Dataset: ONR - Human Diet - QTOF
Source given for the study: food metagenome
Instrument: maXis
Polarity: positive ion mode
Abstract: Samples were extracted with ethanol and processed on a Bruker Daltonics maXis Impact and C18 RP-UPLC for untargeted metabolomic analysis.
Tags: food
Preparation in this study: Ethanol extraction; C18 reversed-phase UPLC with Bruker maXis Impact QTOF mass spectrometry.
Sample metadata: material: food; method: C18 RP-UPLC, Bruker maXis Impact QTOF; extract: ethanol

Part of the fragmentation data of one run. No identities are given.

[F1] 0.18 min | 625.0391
622.0292  100
623.0312  17
540.0058  12
477.9881  5
558.0164  4
393.9712  3
475.9922  3
455.9869  2
413.9772  2
415.9712  2
541.0082  2
331.9544  1
351.9606  1

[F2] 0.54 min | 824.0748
203.0517  100
644.0092  39
186.0920  19
203.1172  15
204.0562  7
645.0103  7
187.0928  5
201.0718  3
174.0917  3
160.0771  3
622.0244  3
275.1043  2
204.1237  2

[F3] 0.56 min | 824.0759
203.0527  100
644.0107  38
203.1178  31
186.0921  29
645.0115  10
187.0951  9
204.1210  7
204.0527  6
174.0899  5
201.0717  3
205.0950  3
275.1044  2
199.0596  2

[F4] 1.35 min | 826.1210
622.0269  100
188.0699  34
203.0529  18
623.0327  16
205.0955  13
644.0082  12
189.0725  6
624.0305  4
146.0594  4
645.0123  3
249.0668  3
203.1412  2
159.0917  2
135.0011  2

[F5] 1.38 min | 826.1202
622.0285  100
188.0701  28
203.0510  16
623.0276  14
205.0969  11
189.0744  8
644.0155  7
624.0296  3
146.0609  2
206.1025  2
249.0605  1
644.9998  1
301.1257  1

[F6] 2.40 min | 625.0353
622.0286  100
623.0315  17
540.0052  11
477.9894  4
558.0159  3
393.9707  2
475.9927  2
455.9882  2
415.9720  2
541.0078  2
413.9777  2
331.9529  1

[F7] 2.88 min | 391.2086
230.1374  100
307.1666  32
212.1252  29
355.1867  22
234.9904  18
164.1048  9
303.0535  9
173.1260  8
231.1411  8
196.1343  7
194.1163  6
170.0827  5

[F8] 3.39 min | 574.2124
121.0279  100
130.0848  28
571.2349  24
122.0330  13
412.1590  11
283.0785  10
250.1083  8
572.2281  7
413.1638  6
213.0795  6
365.1000  5
213.1244  4
251.1048  4
232.1026  4

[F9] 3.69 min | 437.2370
437.2357  100
129.1010  10
120.0813  8
357.1775  7
110.0708  7
86.0953  6
244.1317  6
230.1426  5
181.1312  5
166.0899  4
130.0488  4
169.1303  4
216.1351  4
410.3052  4

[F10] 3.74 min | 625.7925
623.0316  100
622.0278  52
616.7867  47
617.2884  34
535.7601  30
624.0344  18
536.2624  17
540.0062  13
617.7891  12
287.0547  11
541.0089  9
536.7644  6
477.9899  6
393.9710  5

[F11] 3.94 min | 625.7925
623.0319  100
622.0282  52
624.0363  18
616.7866  13
541.0112  9
540.0037  9
535.7616  9
617.2888  8
477.9915  5
617.7885  4
393.9673  4
536.2618  4
558.0143  3
475.9917  2

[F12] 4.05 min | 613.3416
613.3404  100
303.0527  6
592.3787  4
243.1112  4
304.0554  3
611.3939  2

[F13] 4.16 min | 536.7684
527.7631  100
528.2656  60
528.7663  19
112.0754  7
414.3380  4
529.2653  4
145.0497  2
461.7437  2
415.3383  1
84.0808  1
479.1387  1
446.7371  1

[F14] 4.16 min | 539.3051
527.7630  100
528.2648  73
528.7657  21
112.0757  10
529.2681  6
539.3022  4
461.7426  1
84.0813  1
124.1117  1
529.7705  1
457.2081  1
446.7371  1
161.1330  1

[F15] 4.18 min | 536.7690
527.7635  100
528.2645  67
528.7637  21
112.0755  12
414.3353  6
529.2693  5
461.7407  3
97.0280  2
457.7075  2
529.7702  2
415.3409  2
145.0514  2
124.1135  2
462.2451  1

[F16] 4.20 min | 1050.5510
1032.5420  100
1033.5422  56
1034.5403  21
1048.5122  5
1050.5573  4
1035.5443  4
393.1908  3
576.4020  2

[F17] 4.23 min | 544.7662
535.7604  100
536.2615  61
457.2046  42
536.7628  21
457.7078  18
161.1330  10
537.2652  6
458.2101  5
145.0491  5
544.7617  5
526.7528  4
255.2089  4
448.3440  4
121.0639  4

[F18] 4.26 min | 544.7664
535.7603  100
536.2601  48
457.2037  38
536.7635  23
161.1317  15
544.7651  10
430.3308  10
457.7078  10
458.2100  8
255.2110  7
145.0492  5
537.2592  5
127.0377  5
163.0577  4

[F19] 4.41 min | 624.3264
622.0287  100
540.0054  11
477.9888  4
558.0166  3
475.9933  2
393.9707  2
455.9860  2
413.9778  1
331.9519  1
541.0080  1
415.9715  1

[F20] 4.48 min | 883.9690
244.1282  100
300.1924  50
201.1231  48
245.1308  25
173.1285  17
883.9649  13
652.3427  12
136.0752  11
733.8722  11
227.1026  10
301.2010  10
816.4379  10
147.0748  9
530.2778  9

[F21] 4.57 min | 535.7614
457.2050  100
357.2053  39
527.7522  39
526.7633  37
457.7128  35
533.7416  35
120.0818  29
359.2159  26
161.1337  25
129.0998  22
423.2327  22
140.1051  21
534.2477  21
255.2102  19

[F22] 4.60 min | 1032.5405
1032.5376  100
414.3366  9
163.0607  5
396.3212  5
576.3886  5
870.4695  3
133.0527  3
145.0474  3
540.3392  3
135.0038  3
253.1910  2

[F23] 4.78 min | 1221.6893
1221.6897  100
827.4303  64
828.4305  33
977.5854  20
583.3290  13
829.4329  11
978.5807  9
197.1261  9
395.2598  8
296.2009  8
492.3216  7
926.5087  7
979.5901  6
297.2041  6

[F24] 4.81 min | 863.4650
244.1290  100
147.0766  17
245.1304  12
201.1219  9
365.2188  8
300.1898  8
337.2244  5
281.1210  5
173.1283  4
217.1345  4
776.4285  3
463.2517  3
227.1007  3
130.0498  3

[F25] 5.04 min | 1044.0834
245.1132  100
827.4309  38
583.3236  28
828.4326  17
246.1157  11
584.3271  11
455.2644  8
342.1813  8
355.1630  7
1032.6033  7
373.1718  6
638.3531  5
1033.6057  5
829.4321  4

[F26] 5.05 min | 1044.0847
245.1131  100
827.4297  40
583.3247  29
828.4332  17
584.3285  12
246.1161  12
455.2647  9
1032.6110  8
355.1612  7
342.1812  7
373.1707  7
472.2923  6
638.3488  6
865.4775  6

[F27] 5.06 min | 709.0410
200.1390  100
633.3290  50
632.9945  35
633.6633  29
155.1181  18
183.1138  17
183.1477  16
633.9987  15
228.1320  14
245.1149  10
141.1007  10
201.1424  10
634.3307  9
600.9757  9

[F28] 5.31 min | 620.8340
540.0065  100
477.9900  33
558.0156  31
393.9708  21
475.9944  20
455.9892  18
415.9724  13
413.9783  11
331.9551  10
541.0060  10
289.9432  6
351.9612  6
457.9826  6
353.9575  4

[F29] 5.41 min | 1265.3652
245.1131  100
583.3251  44
827.4308  37
828.4344  17
584.3253  17
1032.6077  16
246.1161  16
638.3500  11
455.2671  11
340.1629  10
300.1903  9
707.3773  8
373.1735  8
355.1632  7

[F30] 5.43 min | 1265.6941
245.1132  100
583.3250  44
827.4307  29
828.4370  16
1032.6121  14
638.3513  13
1033.6133  11
584.3268  11
246.1151  10
300.1927  10
455.2644  9
644.0098  6
296.1972  6
829.4325  6

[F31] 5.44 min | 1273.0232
245.1133  100
583.3219  23
827.4294  21
300.1920  19
941.5109  16
201.1249  13
246.1176  12
340.1635  11
463.2534  10
584.3311  9
828.4333  9
941.0046  8
455.2686  8
707.3738  8

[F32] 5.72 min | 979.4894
979.4883  100
523.1243  12
439.3522  5

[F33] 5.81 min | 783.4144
783.4139  100
493.1569  1
271.2426  1

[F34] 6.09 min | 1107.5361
1107.5369  100
523.1273  12
120.0806  4
524.1337  3

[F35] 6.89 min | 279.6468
184.0721  100
136.9306  36
104.1058  34
112.9913  29
180.9564  24
162.9461  23
125.0012  18
86.0964  13
163.0134  13
166.0621  12
192.9594  12
131.0014  11
118.9203  9
198.9678  7

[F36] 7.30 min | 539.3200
537.3384  100
539.3187  36
501.1990  8
184.0707  5
485.2719  5
201.9564  5
502.1974  5

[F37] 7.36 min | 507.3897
184.0729  100
104.1071  83
124.9996  12
86.0974  10
166.0624  4
492.3437  4
185.0750  3
339.2880  3
327.2952  3
365.3104  2
507.3938  2
111.1166  2
105.1094  2
447.2294  2

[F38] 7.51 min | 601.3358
341.3048  100
184.0723  39
342.3079  26
155.0101  17
343.3083  4
267.2668  4
421.2700  4
124.9993  3
98.9837  3
317.0637  2
261.0358  2
151.1472  2
429.3248  2
123.1158  2

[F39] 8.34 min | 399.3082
311.2950  100
399.3034  32
312.2991  32
283.2632  7
396.2556  7
133.9718  6
397.2593  5

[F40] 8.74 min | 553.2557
553.2573  100
550.6302  63
551.6317  34
419.1860  5
158.9626  3

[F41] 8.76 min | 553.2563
553.2551  100
550.6270  96
551.6300  55
135.0015  7
158.9603  6
419.1769  5

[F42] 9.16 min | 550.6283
550.6295  100
494.0080  2

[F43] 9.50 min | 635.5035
635.5006  100
283.2654  8
311.2959  6
633.4060  5
82.9471  5
633.4777  4

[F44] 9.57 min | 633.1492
633.1505  100
357.0672  7
373.1006  3
299.0596  3
223.0640  3
225.0607  3
355.0699  2
358.0674  2
287.0085  2
268.9976  2
286.0076  2
356.0722  2
301.0570  2
224.0634  1

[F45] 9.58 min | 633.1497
633.1491  100
357.0678  8
355.0686  7
287.0059  4
225.0610  3
223.0652  3
358.0681  2
184.8883  2
73.0471  2
149.0443  2
301.0613  2
361.0248  2
267.9963  2
356.0726  2

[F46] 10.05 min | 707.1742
707.1691  100
184.0729  9
357.0700  6
284.8156  4
281.0494  3
223.0623  3
356.0728  3
373.0906  3
225.0683  3
184.8878  3
404.7446  3
359.0696  2
355.0762  2
190.9006  2

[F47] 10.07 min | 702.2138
355.0699  100
299.0618  35
223.0617  28
359.0306  27
371.0998  23
356.0692  23
281.0506  23
285.0103  22
429.0922  21
184.0740  19
341.0181  19
267.0037  14
357.0695  14
297.0790  12

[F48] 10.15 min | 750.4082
709.3802  100
711.3811  56
710.3867  47
712.3865  21
713.3901  4
284.8165  4
342.7690  4
184.0713  2
693.3507  2

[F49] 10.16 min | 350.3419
350.3408  100
86.0967  11

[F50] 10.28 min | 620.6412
540.0063  100
477.9903  35
558.0155  31
393.9708  19
455.9885  18
475.9946  18
415.9714  13
413.9765  12
331.9534  10
541.0078  10
351.9594  8
478.9915  5
457.9844  5
289.9413  4

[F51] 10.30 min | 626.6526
623.0327  100
624.0342  73
541.0114  12
625.0364  8
542.0092  8
622.0314  6
478.9909  5
190.9013  4
559.0149  4
476.9931  4
539.9986  4
415.9763  3
477.9909  3
394.9732  3

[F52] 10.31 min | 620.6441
540.0056  100
477.9896  39
558.0160  32
393.9700  21
475.9944  20
455.9885  18
413.9771  12
415.9728  12
541.0088  9
331.9529  9
351.9608  9
289.9436  7
457.9811  6
353.9558  5

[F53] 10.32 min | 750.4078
709.3812  100
711.3802  61
710.3852  50
712.3853  21
713.3909  6
693.3488  3
750.4042  1
714.3905  1
184.0728  1
711.2773  1

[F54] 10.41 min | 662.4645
662.4656  100
489.3581  53
405.2233  44
284.8120  39
551.3271  38
495.2676  30
155.1059  22
195.0971  22
490.3594  18
439.1998  16
95.0844  15
406.2221  15
467.3751  15
311.2879  14

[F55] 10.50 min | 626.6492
623.0322  100
624.0336  73
541.0092  13
625.0378  8
542.0090  7
540.0054  6
622.0303  6
331.9531  5
477.9862  4
393.9697  4
478.9881  4
414.9744  4
190.9006  3
415.9688  3

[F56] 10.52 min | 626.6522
623.0314  100
624.0341  69
541.0081  14
625.0328  9
542.0106  7
559.0193  6
478.9912  5
622.0253  5
477.9926  4
394.9697  4
540.0049  4
416.9692  3
393.9735  3
415.9871  3

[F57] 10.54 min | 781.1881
781.1868  100
355.0711  9
357.0685  9
356.0679  6
359.0272  5
223.0647  4
301.0623  4
431.0887  3
299.0587  3
225.0422  3
372.0953  3
184.0716  3
281.0518  3
371.1016  3

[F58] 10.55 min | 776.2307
355.0705  100
371.0998  40
359.0247  38
223.0643  34
299.0636  30
356.0709  27
429.0888  24
281.0500  24
341.0182  22
266.9999  17
285.0090  17
149.0444  15
357.0683  15
372.0991  14

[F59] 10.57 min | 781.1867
781.1876  100
355.0657  16
357.0670  13
284.8114  10
184.0763  9
373.0989  8
190.9025  6
281.0516  6
358.0678  6
286.8093  6
227.0496  5

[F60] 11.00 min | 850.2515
355.0707  100
371.1018  38
356.0724  35
299.0616  25
281.0517  24
429.0886  22
359.0270  22
357.0687  22
341.0179  21
223.0639  19
372.1027  13
285.0098  13
225.0441  9
445.1159  8

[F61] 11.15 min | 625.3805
622.0286  100
623.0313  26
540.0060  12
477.9892  5
558.0161  4
393.9713  3
475.9921  3
455.9866  3
541.0087  2
413.9766  2
415.9723  2
331.9545  1
351.9607  1

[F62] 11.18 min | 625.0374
622.0286  100
623.0312  18
540.0063  11
477.9888  4
558.0168  3
393.9703  3
475.9938  2
455.9870  2
541.0084  1
415.9717  1
413.9775  1
331.9533  1

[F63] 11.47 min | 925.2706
355.0704  100
429.0889  49
371.0999  49
359.0280  36
299.0623  35
356.0703  35
445.1171  23
281.0512  20
357.0678  20
341.0173  17
285.0109  16
372.1028  15
373.1003  13
223.0633  13

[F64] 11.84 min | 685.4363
685.4358  100

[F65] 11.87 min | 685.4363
685.4363  100

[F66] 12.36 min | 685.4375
685.4370  100
226.9527  5
297.1206  4
175.9579  3
261.1386  3
286.9944  3

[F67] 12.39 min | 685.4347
685.4344  100
683.4337  4
367.1719  3
184.8894  3

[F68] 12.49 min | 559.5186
559.5172  100
158.9637  7
216.9207  6
211.0856  5

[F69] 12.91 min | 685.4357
685.4353  100
683.4255  5
226.9519  4
158.9643  4

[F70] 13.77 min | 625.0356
622.0287  100
623.0315  18
540.0059  11
477.9886  4
558.0175  4
475.9937  2
393.9705  2
455.9883  2
541.0082  2
415.9730  1
413.9765  1
331.9533  1

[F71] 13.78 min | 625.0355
622.0291  100
623.0321  18
540.0063  13
477.9899  5
558.0160  4
475.9940  3
393.9712  3
455.9877  3
413.9777  2
415.9717  2
541.0084  2
331.9535  2
351.9603  1
289.9425  1
